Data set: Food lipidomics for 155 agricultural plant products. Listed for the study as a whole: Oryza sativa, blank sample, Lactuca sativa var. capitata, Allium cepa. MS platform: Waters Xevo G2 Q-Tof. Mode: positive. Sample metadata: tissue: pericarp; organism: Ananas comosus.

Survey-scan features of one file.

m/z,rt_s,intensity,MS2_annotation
365.103,14,3.0e4,
498.258,15,8.0e4,Di-feruloyl-spermidine; C27H35N3O6 [M+H]+
203.052,15,3.0e4,
381.078,15,1.5e4,
160.075,15,1.1e4,
127.039,15,8.0e3,
145.049,15,6.3e3,
180.086,15,5.0e3,
325.110,15,3.9e3,
163.060,15,3.7e3,
670.281,15,3.3e3,
360.154,15,1.8e3,
118.086,17,2.3e3,
289.092,17,1.9e3,
670.262,17,1.7e3,
360.216,20,1.8e3,
1190.591,20,1.8e3,
880.287,20,3.1e4,C40H50NO21+
557.165,20,7.3e3,
177.054,20,5.9e3,
727.345,20,4.9e3,
397.127,22,2.7e3,
453.337,24,3.1e3,
735.354,24,2.0e3,
734.356,25,4.0e3,
638.427,25,2.4e3,
968.523,27,2.9e3,
734.862,27,2.3e3,
319.191,30,2.1e3,
719.854,31,2.7e3,
719.351,33,3.4e3,
719.360,35,1.9e3,
719.347,35,2.1e3,
269.201,37,8.2e3,
267.185,48,1.1e4,
268.191,48,4.8e3,
279.160,76,2.9e3,
149.024,77,6.0e3,
576.386,79,2.0e3,
318.299,91,3.9e4,
574.372,95,2.2e3,
302.304,104,3.9e3,
504.321,109,1.1e4,
545.348,109,1.8e3,
487.295,109,6.4e3,
518.330,109,1.9e3,
703.469,119,2.1e3,
353.268,120,2.4e3,
681.954,121,1.7e3,
346.333,121,1.7e3,
336.324,126,2.2e3,
584.395,127,1.9e3,
494.468,129,2.0e4,
352.320,129,2.7e3,
562.387,129,2.6e3,
540.373,130,5.3e3,
542.387,130,2.4e3,
566.382,131,2.0e5,
480.452,131,1.5e4,
518.360,131,3.7e3,
520.373,132,3.4e3,
496.483,133,7.6e3,
496.348,133,4.0e3,
978.700,133,2.8e3,
974.660,133,2.5e3,
465.821,133,1.9e3,
487.831,133,1.8e3,
930.632,133,4.3e3,
474.331,133,2.6e3,
498.861,133,2.6e3,
482.468,134,1.7e4,
934.668,134,4.9e3,
476.349,134,4.1e3,
886.612,135,6.1e3,
283.262,135,2.3e3,
890.642,136,7.4e3,
445.821,136,2.3e3,
846.616,137,1.2e4,
842.586,137,7.0e3,
315.252,138,2.6e4,
798.559,138,6.4e3,
802.589,139,1.4e4,
593.275,139,1.0e4,
755.534,139,2.4e3,
508.483,139,2.3e3,
758.559,141,1.4e4,
403.304,141,5.7e3,
425.288,141,2.9e3,
385.295,141,2.3e3,
783.525,141,2.1e3,
714.533,142,1.4e4,
256.263,142,6.8e3,
761.509,143,2.6e3,
666.477,143,1.8e3,
670.508,143,1.1e4,
739.497,143,3.2e3,
717.483,144,2.9e3,
695.469,144,3.2e3,
618.429,144,3.1e3,
619.433,145,2.7e3,
